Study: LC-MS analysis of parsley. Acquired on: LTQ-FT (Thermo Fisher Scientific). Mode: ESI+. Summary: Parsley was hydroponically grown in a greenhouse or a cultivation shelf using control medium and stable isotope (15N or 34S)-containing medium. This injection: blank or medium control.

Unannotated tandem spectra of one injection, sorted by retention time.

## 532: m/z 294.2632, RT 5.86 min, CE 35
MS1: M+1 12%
m/z 173.0556; 26 / 248.9821; 1000 / 252.8736; 105 / 253.8517; 16 / 271.9503; 13 / 275.9388; 49 / 277.0186; 22.

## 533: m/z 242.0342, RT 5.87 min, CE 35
m/z 123.0382; 151 / 136.0752; 56 / 148.8727; 55 / 171.1824; 78 / 185.1109; 171 / 196.0255; 76 / 200.9310; 1000 / 205.1488; 218 / 209.8734; 92 / 213.8196; 69 / 218.9298; 116 / 223.1488; 245 / 224.0516; 115 / 224.9345; 84.

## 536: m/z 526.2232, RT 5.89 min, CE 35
m/z 285.2220; 381 / 315.8364; 378 / 399.0165; 800 / 419.1712; 684 / 452.9209; 547 / 463.8356; 1000 / 467.4838; 554 / 481.5201; 227 / 482.5778; 960 / 484.3957; 901 / 485.0292; 306 / 507.3764; 248 / 507.9791; 356.

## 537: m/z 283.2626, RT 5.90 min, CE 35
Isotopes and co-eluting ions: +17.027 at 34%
m/z 94.9818; 190 / 108.9950; 194 / 121.0988; 71 / 123.0607; 57 / 135.0238; 126 / 149.0770; 161 / 151.1175; 62 / 162.9736; 116 / 213.1013; 71 / 241.2034; 62 / 241.9426; 62 / 247.2000; 421 / 265.1607; 1000 / 267.1195; 79.

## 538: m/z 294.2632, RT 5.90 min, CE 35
m/z 114.9652; 10 / 172.9552; 24 / 248.9845; 1000 / 252.9505; 67 / 253.9401; 23 / 276.1447; 47 / 277.0143; 26.

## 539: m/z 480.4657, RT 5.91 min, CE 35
m/z 193.1104; 246 / 206.8915; 199 / 299.9722; 151 / 364.2161; 214 / 404.1580; 250 / 433.8766; 372 / 435.1261; 1000 / 438.0358; 215 / 439.1858; 694 / 461.2213; 311 / 462.1093; 406 / 466.9144; 229.

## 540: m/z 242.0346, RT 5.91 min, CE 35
m/z 81.0361; 39 / 109.0882; 102 / 121.0472; 87 / 123.1055; 56 / 129.8572; 44 / 135.0276; 90 / 149.1130; 130 / 197.2095; 31 / 200.9646; 1000 / 205.0909; 33 / 206.1120; 50 / 206.7550; 34 / 218.8399; 44 / 224.0560; 315.

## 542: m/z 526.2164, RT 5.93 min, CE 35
m/z 393.9601; 1000 / 395.3102; 684 / 437.9680; 428 / 467.1774; 381 / 484.9374; 470 / 497.7176; 556 / 506.8574; 559.

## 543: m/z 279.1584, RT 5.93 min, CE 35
m/z 107.0612; 18 / 109.1042; 19 / 124.9015; 20 / 149.0165; 284 / 167.0078; 51 / 197.2372; 16 / 204.8423; 1000 / 206.9864; 18 / 223.0274; 20 / 232.9002; 43 / 237.1519; 17 / 237.9434; 37 / 251.1121; 18 / 260.9869; 100.

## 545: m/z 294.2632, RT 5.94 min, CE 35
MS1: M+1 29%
m/z 249.0345; 1000 / 252.9139; 93 / 253.9053; 12 / 275.8833; 48.

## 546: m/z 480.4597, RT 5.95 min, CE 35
m/z 223.7945; 351 / 284.2136; 245 / 334.1438; 282 / 372.7921; 263 / 384.0322; 137 / 409.0098; 281 / 438.7549; 300 / 440.0152; 757 / 451.5163; 210 / 460.5229; 138 / 461.6591; 354 / 462.6577; 1000.

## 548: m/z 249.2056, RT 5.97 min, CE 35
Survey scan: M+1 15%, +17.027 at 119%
m/z 100.9866; 84 / 114.9946; 344 / 116.9677; 126 / 132.9828; 18 / 173.0841; 1000 / 175.0352; 72 / 190.9645; 13 / 193.0538; 36 / 203.0803; 28 / 204.9669; 13 / 208.0359; 24 / 230.9892; 94.

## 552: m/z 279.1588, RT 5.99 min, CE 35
m/z 148.8540; 233 / 166.9651; 104 / 203.1227; 27 / 204.2322; 109 / 204.8852; 1000 / 220.0070; 25 / 221.0376; 49 / 222.9839; 59 / 233.0275; 25 / 235.0875; 24 / 236.1683; 26 / 237.9531; 49 / 243.3011; 32 / 261.2111; 192.

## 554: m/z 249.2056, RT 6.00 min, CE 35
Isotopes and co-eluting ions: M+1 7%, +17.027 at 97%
m/z 96.9951; 13 / 116.9141; 143 / 133.1342; 11 / 159.0192; 11 / 172.9241; 1000 / 174.9175; 74 / 190.9207; 21 / 193.1414; 10 / 203.1400; 27 / 206.9323; 15 / 208.0252; 24 / 231.1317; 82.

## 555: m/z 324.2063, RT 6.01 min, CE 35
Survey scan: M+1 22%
m/z 212.1035; 21 / 268.1582; 1000 / 279.0479; 28.

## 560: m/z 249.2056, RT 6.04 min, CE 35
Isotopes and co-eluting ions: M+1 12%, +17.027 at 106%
m/z 100.8609; 54 / 116.9260; 120 / 172.9156; 1000 / 174.0321; 10 / 175.0277; 91 / 191.2385; 19 / 193.1091; 26 / 203.1583; 35 / 230.8071; 66.

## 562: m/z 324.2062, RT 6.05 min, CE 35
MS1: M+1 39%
m/z 212.1613; 33 / 268.1239; 1000 / 279.0146; 29.

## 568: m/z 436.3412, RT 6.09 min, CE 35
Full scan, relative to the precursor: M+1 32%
m/z 148.9350; 33 / 166.8842; 15 / 391.1302; 1000 / 418.0596; 11 / 419.1418; 21.

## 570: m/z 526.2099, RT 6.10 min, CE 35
m/z 199.8607; 188 / 287.2222; 478 / 377.9691; 607 / 383.8441; 516 / 429.1390; 209 / 441.1409; 1000 / 467.1737; 431 / 470.7570; 577 / 480.2946; 526 / 481.9324; 251 / 484.5517; 269 / 507.8186; 188 / 508.5760; 687 / 509.7374; 842.

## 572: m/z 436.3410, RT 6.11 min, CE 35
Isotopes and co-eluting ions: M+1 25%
m/z 148.9932; 32 / 279.1137; 16 / 390.2942; 80 / 391.0370; 1000 / 418.1424; 11.

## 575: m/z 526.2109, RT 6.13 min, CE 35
m/z 400.7822; 242 / 428.0383; 174 / 473.1498; 263 / 479.7015; 1000 / 483.0408; 374 / 484.7353; 843 / 485.4586; 219 / 508.6813; 164 / 510.5162; 130 / 517.2559; 366.

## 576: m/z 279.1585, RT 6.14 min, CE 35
m/z 95.0042; 23 / 125.0051; 16 / 134.9471; 19 / 148.9832; 362 / 166.9892; 76 / 187.2122; 17 / 204.7599; 1000 / 221.1407; 24 / 223.1425; 33 / 232.8801; 17 / 234.9767; 37 / 238.1634; 16 / 243.2627; 31 / 261.1317; 161.

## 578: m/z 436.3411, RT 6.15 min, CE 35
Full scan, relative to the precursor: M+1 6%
m/z 260.7438; 27 / 279.0407; 41 / 391.1403; 1000 / 395.0413; 13 / 417.8567; 20.

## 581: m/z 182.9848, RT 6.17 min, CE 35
m/z 123.0556; 18 / 141.8380; 1000 / 165.0839; 17.

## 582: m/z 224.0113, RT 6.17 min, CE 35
m/z 152.1211; 16 / 153.0941; 60 / 178.0127; 14 / 182.9258; 1000 / 206.9913; 338 / 208.0065; 120.

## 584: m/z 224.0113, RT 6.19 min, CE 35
m/z 151.9518; 21 / 153.0439; 57 / 165.0621; 11 / 178.0243; 24 / 182.9577; 1000 / 200.8350; 59 / 205.1661; 20 / 207.0092; 404 / 208.1572; 102.

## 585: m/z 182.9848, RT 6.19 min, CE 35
m/z 123.0786; 18 / 141.8459; 1000 / 165.0037; 14.

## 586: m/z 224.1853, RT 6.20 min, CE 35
m/z 154.0467; 12 / 164.8317; 12 / 178.0509; 31 / 180.0513; 15 / 182.9173; 1000 / 200.8388; 59 / 207.0146; 781 / 207.9877; 76.

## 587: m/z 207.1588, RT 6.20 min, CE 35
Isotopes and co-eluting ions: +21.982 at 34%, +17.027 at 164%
m/z 88.9841; 244 / 100.9047; 18 / 106.9698; 31 / 118.9083; 21 / 122.9430; 13 / 130.9814; 12 / 132.9399; 531 / 145.0044; 313 / 151.0847; 1000 / 160.9573; 33 / 179.0526; 16 / 189.1549; 92 / 190.9879; 13.

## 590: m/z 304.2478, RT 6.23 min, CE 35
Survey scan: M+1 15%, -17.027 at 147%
m/z 199.0217; 208 / 227.7674; 40 / 231.8536; 26 / 241.0988; 50 / 257.2104; 28 / 258.0634; 95 / 258.9026; 93 / 262.8050; 1000 / 263.9131; 178 / 277.9559; 45 / 280.7763; 150 / 285.7939; 161 / 286.7212; 603 / 292.1790; 66.

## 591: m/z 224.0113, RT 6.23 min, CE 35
m/z 152.1325; 19 / 153.1503; 50 / 154.0275; 15 / 165.0670; 10 / 182.8626; 1000 / 195.8455; 13 / 200.8233; 52 / 206.2202; 16 / 207.0834; 362 / 208.0911; 87 / 210.1019; 13.

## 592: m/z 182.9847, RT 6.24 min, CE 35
m/z 123.0735; 21 / 141.8461; 1000 / 164.9781; 15.

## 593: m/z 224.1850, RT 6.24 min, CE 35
m/z 177.9512; 25 / 180.0011; 12 / 182.8381; 1000 / 200.8140; 63 / 205.8128; 24 / 207.0358; 772 / 208.0029; 90 / 209.9282; 13.

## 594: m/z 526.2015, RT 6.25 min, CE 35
m/z 335.2015; 157 / 437.2897; 156 / 451.9854; 408 / 469.7255; 288 / 479.9788; 389 / 481.0311; 491 / 481.8400; 628 / 484.5888; 201 / 491.2598; 318 / 494.2991; 301 / 498.8564; 390 / 507.6925; 1000 / 509.4293; 303 / 513.8188; 710.

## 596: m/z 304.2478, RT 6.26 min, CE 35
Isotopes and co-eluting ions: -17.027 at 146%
m/z 110.8716; 34 / 145.9038; 19 / 198.9277; 102 / 215.9743; 26 / 218.8489; 28 / 258.0233; 82 / 259.0652; 213 / 262.8151; 1000 / 263.9350; 302 / 268.9248; 27 / 280.8159; 106 / 286.0866; 318 / 286.8709; 678 / 295.0630; 24.

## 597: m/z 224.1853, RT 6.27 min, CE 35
m/z 140.0976; 11 / 177.1638; 11 / 177.9947; 54 / 178.9623; 11 / 179.8834; 22 / 182.9212; 1000 / 200.8868; 42 / 207.1099; 768 / 207.9568; 101.

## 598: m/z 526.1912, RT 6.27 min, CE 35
m/z 286.8600; 476 / 389.9203; 261 / 439.9040; 261 / 442.8666; 298 / 464.8011; 236 / 466.7386; 227 / 479.6688; 559 / 484.0227; 337 / 484.7850; 837 / 508.1516; 582 / 509.1502; 732 / 510.4349; 813 / 511.4130; 1000 / 516.3517; 236.

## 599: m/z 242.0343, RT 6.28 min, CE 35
m/z 79.0651; 33 / 108.9382; 42 / 135.0790; 52 / 138.9630; 33 / 149.1290; 137 / 185.1781; 73 / 188.1898; 35 / 196.0211; 29 / 200.9866; 1000 / 205.1662; 72 / 211.9254; 29 / 223.2432; 176 / 224.2685; 161 / 225.2519; 55.

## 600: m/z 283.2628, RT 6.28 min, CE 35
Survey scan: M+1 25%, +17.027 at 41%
m/z 94.9935; 120 / 96.9521; 67 / 109.0018; 153 / 111.0624; 78 / 121.0210; 75 / 135.0268; 165 / 149.1119; 142 / 163.1847; 96 / 227.0862; 58 / 241.0815; 115 / 241.9949; 116 / 247.2585; 595 / 265.1111; 1000 / 267.0717; 84.

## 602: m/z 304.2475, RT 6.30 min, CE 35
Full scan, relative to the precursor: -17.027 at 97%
m/z 199.1089; 98 / 218.8135; 76 / 244.9685; 22 / 249.9719; 17 / 258.7466; 308 / 260.9085; 33 / 261.8115; 23 / 262.8572; 1000 / 263.8875; 193 / 268.8672; 16 / 277.0489; 17 / 280.7917; 207 / 285.9591; 208 / 286.8935; 685.

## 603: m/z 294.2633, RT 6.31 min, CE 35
m/z 172.9270; 13 / 230.7979; 12 / 238.0956; 17 / 249.0848; 1000 / 252.8785; 75 / 253.8705; 16 / 275.7801; 36.

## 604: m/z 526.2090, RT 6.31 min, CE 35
m/z 433.1580; 230 / 438.1522; 1000 / 445.7559; 191 / 452.7962; 165 / 466.9356; 140 / 469.0831; 165 / 480.2626; 140 / 486.6920; 800 / 506.3862; 357 / 509.4345; 269 / 512.5852; 346.

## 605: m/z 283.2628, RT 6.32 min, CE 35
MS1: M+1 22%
m/z 94.9960; 117 / 96.9398; 50 / 109.0244; 116 / 135.0418; 183 / 137.0058; 56 / 149.1023; 109 / 151.0508; 50 / 184.9720; 58 / 191.0815; 79 / 213.1061; 54 / 241.1204; 75 / 242.0032; 78 / 247.1996; 440 / 265.1787; 1000.

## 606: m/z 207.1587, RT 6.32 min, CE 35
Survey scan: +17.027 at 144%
m/z 88.9553; 222 / 100.9104; 33 / 106.9536; 22 / 119.1195; 24 / 122.9017; 16 / 133.0273; 501 / 145.0065; 304 / 151.0480; 1000 / 161.0626; 35 / 162.9730; 20 / 165.1662; 25 / 165.8627; 21 / 189.1628; 114 / 191.0425; 23.

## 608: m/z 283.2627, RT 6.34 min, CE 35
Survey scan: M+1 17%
m/z 95.0138; 166 / 107.0388; 77 / 109.0097; 204 / 121.0681; 79 / 135.0559; 119 / 149.1522; 86 / 151.1814; 65 / 163.0223; 102 / 213.1907; 67 / 241.0876; 87 / 241.9501; 87 / 247.2608; 482 / 265.2279; 1000 / 266.9110; 85.

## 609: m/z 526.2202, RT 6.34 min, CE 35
m/z 283.2731; 403 / 324.1993; 248 / 448.3600; 248 / 462.1323; 403 / 467.0754; 825 / 479.6808; 191 / 482.9600; 713 / 484.8964; 272 / 506.3517; 210 / 507.7582; 482 / 509.2045; 1000.

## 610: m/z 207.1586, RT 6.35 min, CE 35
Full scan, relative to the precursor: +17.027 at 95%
m/z 88.9506; 204 / 101.0491; 13 / 106.9506; 28 / 122.9455; 13 / 133.0101; 622 / 145.0495; 396 / 150.9628; 1000 / 160.9234; 37 / 163.1846; 16 / 164.8007; 10 / 165.9494; 25 / 185.9555; 23 / 189.0877; 96 / 190.8643; 11.

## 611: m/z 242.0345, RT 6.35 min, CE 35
m/z 80.9940; 44 / 95.0317; 106 / 108.9713; 67 / 121.0013; 43 / 135.0272; 63 / 181.1085; 41 / 185.2289; 53 / 196.1160; 139 / 197.0102; 62 / 199.7856; 51 / 200.9343; 1000 / 205.2217; 91 / 223.1538; 149 / 224.1555; 136.

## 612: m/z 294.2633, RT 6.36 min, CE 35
m/z 173.1766; 14 / 249.0413; 1000 / 252.8130; 60 / 275.9593; 33.

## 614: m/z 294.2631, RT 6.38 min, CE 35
m/z 249.0098; 1000 / 252.9124; 100 / 253.8851; 19 / 275.9453; 43 / 276.7885; 15.

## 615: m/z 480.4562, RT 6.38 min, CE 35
m/z 297.2138; 273 / 304.1953; 575 / 305.8769; 703 / 382.0679; 934 / 399.9751; 1000 / 413.0097; 375 / 416.1482; 553 / 439.2208; 453 / 462.1557; 553.

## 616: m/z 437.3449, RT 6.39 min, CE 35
m/z 149.1154; 22 / 150.1019; 30 / 254.7140; 11 / 280.0628; 24 / 373.0455; 21 / 379.4091; 19 / 391.0791; 199 / 392.0671; 1000 / 395.9663; 83 / 409.7768; 19.

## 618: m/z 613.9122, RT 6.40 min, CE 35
m/z 284.1469; 851 / 358.1404; 412 / 359.1465; 415 / 371.7558; 1000 / 585.5816; 320 / 595.8769; 781.

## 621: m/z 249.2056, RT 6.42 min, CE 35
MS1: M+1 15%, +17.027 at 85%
m/z 100.9398; 68 / 116.9669; 110 / 159.0708; 19 / 173.0350; 1000 / 174.9048; 84 / 193.1550; 29 / 203.1456; 35 / 230.9111; 88.

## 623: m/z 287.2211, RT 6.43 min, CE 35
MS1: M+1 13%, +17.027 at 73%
m/z 123.1130; 139 / 174.9999; 1000 / 187.0774; 441 / 188.8573; 161 / 199.0364; 928 / 223.0399; 467 / 223.8386; 174 / 225.0342; 777 / 227.1819; 274 / 229.1192; 498 / 243.1044; 219 / 244.9055; 288 / 245.8470; 358 / 269.1252; 746.

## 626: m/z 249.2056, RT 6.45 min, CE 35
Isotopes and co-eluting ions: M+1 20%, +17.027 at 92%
m/z 101.0664; 54 / 114.9113; 306 / 116.8666; 104 / 132.8598; 23 / 137.0873; 12 / 158.9861; 27 / 172.9789; 1000 / 175.0514; 74 / 190.9708; 13 / 193.0983; 29 / 202.9491; 19 / 205.1766; 23 / 220.9630; 19 / 230.9716; 86.

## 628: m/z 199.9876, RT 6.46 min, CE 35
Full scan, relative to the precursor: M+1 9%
m/z 111.0222; 17 / 158.8762; 1000 / 181.0878; 18 / 182.0074; 14 / 183.0762; 18.

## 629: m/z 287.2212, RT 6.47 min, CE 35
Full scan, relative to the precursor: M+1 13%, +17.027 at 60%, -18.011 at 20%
m/z 110.9729; 245 / 161.1369; 193 / 174.8594; 306 / 176.9564; 202 / 189.0130; 248 / 206.9116; 199 / 224.9015; 698 / 229.1401; 216 / 240.7634; 216 / 242.0839; 196 / 245.8459; 675 / 259.2773; 187 / 269.0749; 1000 / 269.7478; 716.

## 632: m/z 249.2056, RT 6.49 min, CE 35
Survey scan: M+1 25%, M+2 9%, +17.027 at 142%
m/z 100.9326; 74 / 115.0526; 251 / 116.8823; 125 / 133.0402; 11 / 172.9757; 1000 / 175.0051; 70 / 191.0238; 10 / 193.1830; 18 / 202.9595; 43 / 207.9951; 16 / 221.1082; 18 / 226.0292; 13 / 231.0427; 105.

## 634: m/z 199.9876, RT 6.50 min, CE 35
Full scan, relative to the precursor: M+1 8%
m/z 111.0622; 12 / 158.8974; 1000 / 181.0194; 15 / 182.0213; 21 / 183.1154; 17.

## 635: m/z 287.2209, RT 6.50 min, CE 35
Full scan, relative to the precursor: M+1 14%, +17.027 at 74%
m/z 111.0742; 197 / 124.9013; 290 / 155.1063; 345 / 162.9688; 202 / 174.9717; 438 / 187.0638; 227 / 211.1743; 198 / 222.9614; 419 / 224.9659; 623 / 241.1547; 168 / 245.8975; 807 / 263.7839; 174 / 269.0740; 1000 / 270.0278; 201.

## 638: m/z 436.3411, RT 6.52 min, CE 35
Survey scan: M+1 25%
m/z 149.0064; 30 / 166.9688; 11 / 169.2165; 13 / 259.7499; 14 / 279.0322; 15 / 390.9603; 1000.

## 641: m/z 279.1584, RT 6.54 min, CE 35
m/z 133.1198; 14 / 149.0539; 370 / 167.0082; 98 / 187.0538; 14 / 193.1406; 15 / 203.1605; 15 / 204.8444; 1000 / 219.1422; 13 / 221.1512; 25 / 233.0012; 33 / 238.1352; 53 / 253.0161; 13 / 261.0670; 123 / 264.2176; 14.

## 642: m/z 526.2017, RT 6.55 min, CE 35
m/z 221.0789; 223 / 229.2506; 164 / 413.8448; 152 / 428.0779; 1000 / 438.7776; 561 / 443.8030; 259 / 480.0894; 713 / 484.5825; 305 / 507.7864; 175 / 508.9192; 412.

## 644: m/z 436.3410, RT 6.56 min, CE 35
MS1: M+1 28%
m/z 149.0492; 27 / 390.9949; 1000 / 394.8969; 16 / 418.8896; 15.

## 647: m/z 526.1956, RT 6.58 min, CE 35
m/z 466.7737; 312 / 479.3823; 176 / 483.3486; 177 / 484.6995; 999 / 485.9991; 524 / 489.8668; 622 / 491.0434; 312 / 502.5803; 1000 / 508.1380; 219 / 508.9276; 614.

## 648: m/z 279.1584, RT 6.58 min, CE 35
m/z 93.0488; 31 / 95.1095; 23 / 148.9052; 343 / 161.1686; 24 / 167.0067; 127 / 204.9299; 1000 / 219.2686; 26 / 219.9778; 27 / 221.2704; 52 / 223.1821; 47 / 234.9402; 22 / 237.8658; 114 / 251.0069; 41 / 261.1348; 185.

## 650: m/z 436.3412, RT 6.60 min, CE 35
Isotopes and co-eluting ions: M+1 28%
m/z 149.0088; 29 / 260.1115; 15 / 390.3846; 95 / 390.9926; 1000 / 417.6988; 22.

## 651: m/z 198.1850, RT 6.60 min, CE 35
m/z 68.9725; 617 / 80.9538; 575 / 82.9934; 1000 / 92.9263; 523 / 94.9428; 668 / 96.9403; 982 / 100.0118; 433 / 107.0180; 751 / 111.0687; 473 / 114.0605; 397 / 120.9809; 512 / 128.0669; 310 / 156.9416; 350 / 180.1644; 267.

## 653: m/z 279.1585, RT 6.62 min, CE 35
m/z 122.9630; 20 / 148.9348; 317 / 167.0035; 86 / 181.0640; 17 / 204.8756; 1000 / 221.2333; 20 / 232.8921; 46 / 235.1086; 27 / 236.0029; 12 / 237.0162; 30 / 237.8627; 27 / 251.0392; 27 / 251.9123; 18 / 261.1398; 95.

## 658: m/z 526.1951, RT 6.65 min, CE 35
m/z 302.2021; 829 / 429.0903; 214 / 451.9417; 437 / 466.6629; 684 / 469.5150; 883 / 498.7165; 675 / 509.2485; 1000.

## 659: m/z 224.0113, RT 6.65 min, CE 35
m/z 152.0697; 43 / 153.0453; 53 / 158.9968; 12 / 173.9036; 11 / 177.1360; 11 / 178.0378; 11 / 182.9475; 1000 / 206.1335; 31 / 207.0646; 425 / 208.0626; 123.

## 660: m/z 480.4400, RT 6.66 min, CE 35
m/z 268.1366; 492 / 273.8366; 198 / 326.1400; 271 / 372.6625; 361 / 433.3371; 271 / 437.8440; 256 / 438.9916; 646 / 444.7790; 341 / 462.0386; 1000 / 463.4645; 268.

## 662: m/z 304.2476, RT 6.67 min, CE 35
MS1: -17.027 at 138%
m/z 199.0543; 115 / 218.9790; 30 / 228.2125; 20 / 258.2393; 117 / 259.0348; 69 / 262.7966; 724 / 263.9253; 319 / 273.8829; 11 / 277.0020; 31 / 281.7061; 33 / 284.2090; 16 / 286.0134; 208 / 286.9118; 1000.

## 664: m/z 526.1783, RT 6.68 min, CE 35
m/z 199.9223; 395 / 394.1260; 456 / 403.0878; 497 / 435.9395; 234 / 446.9211; 295 / 451.6938; 534 / 467.0447; 853 / 480.1021; 1000 / 482.9119; 571 / 483.9157; 545 / 485.1354; 172 / 498.7791; 594 / 508.3649; 235 / 509.5688; 497.

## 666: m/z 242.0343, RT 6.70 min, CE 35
m/z 81.0964; 32 / 121.0712; 33 / 123.0798; 43 / 134.8308; 40 / 141.0302; 35 / 150.0744; 34 / 181.0168; 27 / 196.0405; 37 / 197.1513; 46 / 200.7728; 1000 / 205.2407; 39 / 223.1595; 181 / 224.1664; 116 / 225.1704; 29.

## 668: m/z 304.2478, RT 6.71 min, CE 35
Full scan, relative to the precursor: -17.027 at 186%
m/z 183.2020; 19 / 199.2256; 33 / 218.9839; 65 / 248.0461; 31 / 258.1030; 43 / 258.9480; 211 / 262.7430; 850 / 263.9303; 273 / 280.8263; 150 / 281.6956; 28 / 284.9212; 20 / 285.9976; 201 / 286.8162; 1000 / 294.8243; 52.

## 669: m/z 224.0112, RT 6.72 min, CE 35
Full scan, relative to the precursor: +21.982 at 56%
m/z 151.9742; 12 / 153.0694; 31 / 177.9862; 62 / 182.9242; 1000 / 206.0910; 35 / 207.0825; 360 / 208.0832; 117.

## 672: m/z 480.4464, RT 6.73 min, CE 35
m/z 284.0446; 79 / 302.9542; 66 / 382.1444; 279 / 390.8217; 73 / 395.0974; 73 / 400.8559; 126 / 406.7757; 142 / 408.1326; 233 / 439.3313; 298 / 448.7759; 129 / 456.5580; 55 / 462.0319; 110 / 463.2149; 1000.

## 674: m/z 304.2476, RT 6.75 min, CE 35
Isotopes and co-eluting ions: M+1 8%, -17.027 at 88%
m/z 165.9601; 34 / 199.0850; 46 / 218.8820; 36 / 237.1479; 21 / 245.0656; 29 / 246.2912; 27 / 258.1023; 31 / 258.9753; 138 / 262.9353; 907 / 263.8759; 294 / 268.1352; 30 / 276.9644; 29 / 280.8198; 205 / 286.7063; 1000.

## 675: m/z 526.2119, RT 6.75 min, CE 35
m/z 347.3228; 539 / 363.8052; 215 / 378.9678; 340 / 454.0190; 728 / 466.8638; 358 / 479.6764; 1000 / 499.2550; 440 / 500.1891; 216 / 508.1186; 296 / 512.2081; 215.

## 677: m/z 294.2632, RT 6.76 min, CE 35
m/z 173.1204; 13 / 249.0115; 1000 / 252.8539; 82 / 253.8762; 16 / 276.0565; 38.

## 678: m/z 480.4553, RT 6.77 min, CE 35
m/z 318.9044; 265 / 398.9262; 307 / 405.7368; 375 / 420.7583; 159 / 434.0624; 799 / 434.8020; 349 / 462.0699; 1000.

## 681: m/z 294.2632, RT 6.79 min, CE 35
m/z 172.9711; 18 / 249.0283; 1000 / 252.9387; 76 / 254.0928; 14 / 275.9600; 36 / 276.9334; 20.

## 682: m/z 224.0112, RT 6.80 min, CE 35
m/z 153.1450; 39 / 165.0946; 11 / 177.2268; 16 / 177.9327; 26 / 179.9735; 11 / 182.9395; 1000 / 200.7696; 108 / 205.2619; 21 / 207.1614; 552 / 208.0854; 175.

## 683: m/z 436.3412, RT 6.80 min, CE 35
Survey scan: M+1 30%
m/z 149.0092; 16 / 154.9945; 17 / 251.2853; 18 / 280.1588; 10 / 304.9072; 11 / 349.0476; 11 / 391.2000; 146 / 391.9777; 1000 / 392.6961; 12 / 396.0447; 86 / 413.8986; 12 / 419.0186; 65 / 420.0468; 16.

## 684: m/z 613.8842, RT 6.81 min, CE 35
m/z 344.0153; 316 / 356.0986; 481 / 357.1895; 731 / 358.1868; 399 / 484.3331; 315 / 496.0561; 806 / 567.5997; 509 / 570.6113; 1000 / 583.9052; 483 / 586.7579; 316 / 590.7668; 564 / 595.6369; 348 / 599.0283; 482 / 602.7701; 316.

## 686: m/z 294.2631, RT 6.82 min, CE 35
m/z 173.0605; 34 / 230.9159; 12 / 249.1539; 1000 / 252.2618; 13 / 252.9806; 86 / 253.9647; 21 / 270.8501; 14 / 275.8628; 37.

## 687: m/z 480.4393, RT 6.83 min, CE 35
m/z 289.9244; 248 / 305.9546; 330 / 392.2291; 101 / 406.7275; 1000 / 433.8788; 890 / 437.9553; 309 / 438.8344; 315 / 442.0779; 161 / 458.8990; 241 / 460.8480; 226 / 461.6557; 821 / 462.5504; 611 / 463.9270; 303.

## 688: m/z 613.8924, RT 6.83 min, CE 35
m/z 251.1364; 636 / 374.1214; 454 / 381.3180; 564 / 567.5396; 1000 / 595.2551; 310 / 596.2318; 455.

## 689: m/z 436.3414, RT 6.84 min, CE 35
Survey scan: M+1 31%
m/z 148.9736; 35 / 151.1636; 17 / 261.1742; 19 / 310.8842; 13 / 376.0609; 29 / 378.0948; 14 / 381.2870; 12 / 384.1463; 13 / 390.9637; 109 / 391.9614; 1000 / 396.0760; 22 / 419.0295; 60 / 421.3010; 27 / 425.6993; 24.
